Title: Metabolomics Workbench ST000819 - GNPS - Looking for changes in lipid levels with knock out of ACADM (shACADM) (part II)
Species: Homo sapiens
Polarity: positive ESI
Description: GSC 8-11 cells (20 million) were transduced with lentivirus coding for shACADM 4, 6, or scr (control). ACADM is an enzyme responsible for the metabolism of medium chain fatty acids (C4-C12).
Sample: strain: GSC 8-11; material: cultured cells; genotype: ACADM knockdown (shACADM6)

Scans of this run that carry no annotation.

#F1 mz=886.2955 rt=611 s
886.2911/1000; 581.8318/455; 613.8902/239; 580.8315/47; 582.8387/47; 612.8811/18; 614.8965/11; 565.5018/8; 579.8248/7; 614.8749/7; 611.8897/6; 826.5179/6; 583.8293/6

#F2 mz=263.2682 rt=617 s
132.1379/1000; 263.2707/279; 86.0983/123; 203.1113/44; 146.1541/37; 143.0571/22; 101.0078/20; 104.9936/15; 90.0937/13; 114.1269/12; 203.0769/11; 58.0682/11; 83.0010/10

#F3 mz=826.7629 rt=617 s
826.7626/1000; 552.4971/179; 553.5018/142; 551.4924/119; 554.5092/81; 580.5251/69; 526.4805/65; 525.4742/55; 581.5317/54; 555.5102/49; 579.5305/48; 550.4887/43; 549.4838/39; 524.4692/32; 527.4884/32; 523.4719/27; 577.5166/23; 822.7732/13; 578.5207/11; 809.7247/8; 521.4412/6

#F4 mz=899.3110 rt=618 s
577.5159/1000; 625.5142/408; 599.5002/271; 578.5184/253; 881.7565/242; 899.2994/229; 551.4995/122; 575.4992/102; 882.7623/98; 287.2369/93; 627.5243/85; 626.5241/85; 597.4854/75; 269.2245/56; 594.8469/53; 629.5519/53; 313.2746/50; 600.5068/48; 339.2900/48; 601.5186/46; 595.8474/44; 653.5420/34; 203.1792/34; 603.5226/29; 630.5569/28; 313.2549/27; 611.8680/27; 549.4863/26; 628.5375/26; 610.8723/26; 593.8390/24; 598.4797/19; 523.4670/19; 596.8647/18; 341.3043/16; 265.2490/15

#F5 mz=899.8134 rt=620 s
578.5204/1000; 577.5183/548; 882.7593/484; 626.5201/396; 600.5042/226; 625.5156/168; 628.5350/167; 598.4871/154; 599.5015/125; 630.5523/115; 552.5021/113; 576.5055/113; 580.5372/94; 287.2358/92; 597.4834/78; 627.5311/66; 551.5040/66; 313.2726/63; 579.5311/59; 288.2405/55; 269.2256/54; 629.5443/53; 575.5051/51; 203.1778/47; 314.2792/43; 339.2898/39; 864.7437/39; 270.2276/31; 602.5158/30

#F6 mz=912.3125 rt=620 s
912.3094/1000; 608.8580/276; 607.8517/236; 609.8640/233; 610.8705/180; 611.8759/132; 612.8824/83; 613.8860/35; 606.8411/17

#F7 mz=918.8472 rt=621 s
613.8874/1000; 614.8944/194; 612.8831/119; 918.8471/34; 88.1133/13; 615.8962/12

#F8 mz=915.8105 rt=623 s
611.8760/1000; 612.8818/737; 610.8699/586; 613.8876/285; 915.8085/265; 609.8588/52; 614.8920/32; 59.0634/20

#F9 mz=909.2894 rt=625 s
909.2943/1000; 605.8397/144; 606.8456/135; 607.8524/126; 608.8581/122; 604.8311/104; 609.8649/84; 610.8666/62; 612.8847/30; 611.8674/24; 601.5151/20; 577.5125/19; 611.8885/14; 603.5286/13; 627.5359/13; 613.8843/9; 603.8376/8; 613.9044/7; 900.8148/7; 575.5029/6; 891.7715/6; 629.5441/6; 625.5065/5; 549.4731/5

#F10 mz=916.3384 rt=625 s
916.3347/1000; 611.8766/592; 612.8834/543; 613.8892/310; 610.8716/94; 614.8921/42; 913.4005/11; 609.8692/8

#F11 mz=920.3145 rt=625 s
615.8978/1000; 614.8951/787; 613.8910/350; 616.9012/49; 612.8857/27

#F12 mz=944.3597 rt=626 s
944.3673/1000; 88.1152/15; 921.3101/11; 59.0651/8; 921.2822/5
